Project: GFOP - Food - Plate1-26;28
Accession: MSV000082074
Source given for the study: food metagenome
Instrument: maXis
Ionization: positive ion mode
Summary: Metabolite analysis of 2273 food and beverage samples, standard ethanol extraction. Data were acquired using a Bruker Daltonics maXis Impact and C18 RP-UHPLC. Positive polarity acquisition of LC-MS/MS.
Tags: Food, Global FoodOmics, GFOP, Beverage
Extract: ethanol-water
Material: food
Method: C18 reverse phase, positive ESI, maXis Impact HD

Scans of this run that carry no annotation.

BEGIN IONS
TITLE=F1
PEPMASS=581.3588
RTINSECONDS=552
581.3579 100
311.2953 12
339.2210 8
506.3625 4
579.5282 3
504.3498 2
312.2971 2
507.3637 2
END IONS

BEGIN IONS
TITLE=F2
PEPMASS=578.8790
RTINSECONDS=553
506.3656 100
311.2942 99
339.2170 90
END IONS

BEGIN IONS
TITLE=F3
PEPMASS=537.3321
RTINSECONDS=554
537.3328 100
311.2984 8
282.2783 5
184.0718 2
281.2979 2
312.2966 2
END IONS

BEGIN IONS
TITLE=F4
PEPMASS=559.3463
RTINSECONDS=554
559.3468 100
311.2950 17
END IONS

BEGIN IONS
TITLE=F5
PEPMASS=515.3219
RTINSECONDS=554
515.3193 100
311.2944 15
END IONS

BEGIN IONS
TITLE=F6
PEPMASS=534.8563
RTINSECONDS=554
311.2959 100
282.2773 32
533.3419 27
312.2994 27
END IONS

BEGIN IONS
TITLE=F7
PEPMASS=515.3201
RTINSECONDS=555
515.3195 100
311.2928 11
312.2991 5
133.0877 3
END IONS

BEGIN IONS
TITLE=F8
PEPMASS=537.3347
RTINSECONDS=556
311.2958 100
537.3318 78
282.2814 58
312.2962 40
184.0740 31
506.3627 30
283.2815 21
END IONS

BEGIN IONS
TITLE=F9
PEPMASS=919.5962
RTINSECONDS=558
919.5964 100
311.2939 1
312.2964 1
664.6305 1
184.0724 1
810.5973 1
317.2082 1
788.6224 1
END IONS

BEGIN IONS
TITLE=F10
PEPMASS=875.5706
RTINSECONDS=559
875.5724 100
810.6061 3
687.6318 2
311.2927 2
751.5240 2
811.6026 2
459.2746 2
688.6362 1
184.0754 1
504.3452 1
146.9824 1
627.5335 1
506.3636 1
628.5422 1
312.3045 1
END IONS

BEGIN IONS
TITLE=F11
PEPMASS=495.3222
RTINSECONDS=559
495.3235 100
311.2991 10
END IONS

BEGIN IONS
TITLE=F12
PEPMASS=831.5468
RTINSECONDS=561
831.5436 100
645.5852 83
687.6261 34
646.5865 26
688.6317 16
184.0744 11
146.9833 10
777.5392 7
653.5430 7
647.5887 6
689.6392 5
350.2664 5
631.5671 4
337.2705 4
95.0860 4
504.3535 3
654.5504 3
396.3463 3
END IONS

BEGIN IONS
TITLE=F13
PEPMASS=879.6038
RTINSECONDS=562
879.6033 100
810.5941 4
811.6044 2
311.2937 2
184.0730 1
312.2988 1
751.5150 1
504.3470 1
506.3628 1
627.5282 1
876.5723 1
146.9800 1
877.5686 1
605.5593 1
313.3061 1
507.3593 1
END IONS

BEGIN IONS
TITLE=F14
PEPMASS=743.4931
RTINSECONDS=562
743.4919 100
603.5328 26
306.2817 19
308.2939 16
184.0725 12
604.5367 11
601.5220 7
337.2729 7
605.5495 5
339.2865 4
265.2527 4
135.1136 4
263.2384 3
340.2940 3
END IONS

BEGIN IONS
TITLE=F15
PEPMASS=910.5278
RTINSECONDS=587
305.9801 100
910.5226 46
648.6288 21
306.9823 17
649.6339 10
303.9851 6
307.9832 5
908.5226 5
605.5363 3
810.5972 3
298.2775 3
184.0745 3
615.5094 2
104.1066 2
146.9832 2
END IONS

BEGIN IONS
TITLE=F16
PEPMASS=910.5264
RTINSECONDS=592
305.9803 100
910.5262 52
648.6272 20
306.9810 16
649.6290 8
303.9876 5
908.5260 4
605.5551 4
298.2714 3
307.9772 3
289.9863 2
284.0005 2
104.1077 2
86.0956 2
END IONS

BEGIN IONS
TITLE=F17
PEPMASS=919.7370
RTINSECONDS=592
919.7366 100
317.2142 9
637.4766 7
638.4785 5
318.2143 4
615.5059 2
END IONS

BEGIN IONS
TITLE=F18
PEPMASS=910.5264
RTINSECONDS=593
305.9803 100
910.5247 47
648.6290 21
306.9820 20
307.9850 9
649.6336 9
303.9874 7
908.5273 4
605.5504 4
104.1073 4
298.2744 2
284.0036 2
615.5077 2
907.5888 2
308.2971 2
184.0713 2
285.0013 2
629.2673 2
END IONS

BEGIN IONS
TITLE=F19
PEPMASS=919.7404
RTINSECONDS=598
919.7365 100
317.2121 12
637.4796 7
184.0733 3
318.2130 3
283.0191 2
616.5072 2
END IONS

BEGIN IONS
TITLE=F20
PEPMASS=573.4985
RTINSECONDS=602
573.4996 100
573.4180 3
END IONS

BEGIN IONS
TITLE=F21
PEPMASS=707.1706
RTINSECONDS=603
707.1674 100
605.5539 19
606.5583 16
357.0701 11
355.0701 10
301.0617 10
223.0640 7
225.0514 6
299.0611 5
361.0286 5
360.0287 5
358.0699 5
300.0640 5
356.0706 5
373.0964 5
285.0088 4
281.0515 4
705.4758 4
END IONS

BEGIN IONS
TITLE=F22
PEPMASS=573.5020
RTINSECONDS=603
573.4970 100
572.0374 5
END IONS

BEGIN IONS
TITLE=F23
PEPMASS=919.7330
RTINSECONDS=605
919.7346 100
317.2085 14
637.4838 9
318.2141 3
283.0207 3
638.4872 2
184.0750 2
615.5095 2
810.6006 2
639.4982 2
END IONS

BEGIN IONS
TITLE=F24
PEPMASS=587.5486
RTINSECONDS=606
587.5496 100
558.0189 15
475.9973 4
END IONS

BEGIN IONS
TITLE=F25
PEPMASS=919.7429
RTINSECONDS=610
919.7383 100
317.2059 12
637.4811 6
402.1853 2
318.2134 2
END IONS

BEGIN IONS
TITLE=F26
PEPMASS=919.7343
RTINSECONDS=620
919.7374 100
317.2109 13
637.4731 6
638.4835 4
659.5939 3
639.4913 3
184.0771 2
END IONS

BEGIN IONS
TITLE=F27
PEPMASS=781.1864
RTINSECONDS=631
184.0739 100
781.1855 67
779.5547 14
681.5853 9
357.0690 8
287.0111 7
299.0632 6
148.9959 6
659.5978 6
660.5900 6
372.1051 5
653.5434 5
END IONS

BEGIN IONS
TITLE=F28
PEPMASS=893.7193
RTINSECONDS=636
893.7222 100
317.2073 15
615.4969 10
637.4858 7
603.5333 6
277.2163 5
638.4846 4
616.5161 4
599.5041 3
836.6179 3
617.5137 3
723.4987 3
265.2484 3
END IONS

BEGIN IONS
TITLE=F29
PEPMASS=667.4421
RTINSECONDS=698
667.4479 100
664.9291 6
664.4360 5
END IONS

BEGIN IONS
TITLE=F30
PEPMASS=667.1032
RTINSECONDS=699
667.1064 100
663.7875 17
664.4354 13
663.4673 13
END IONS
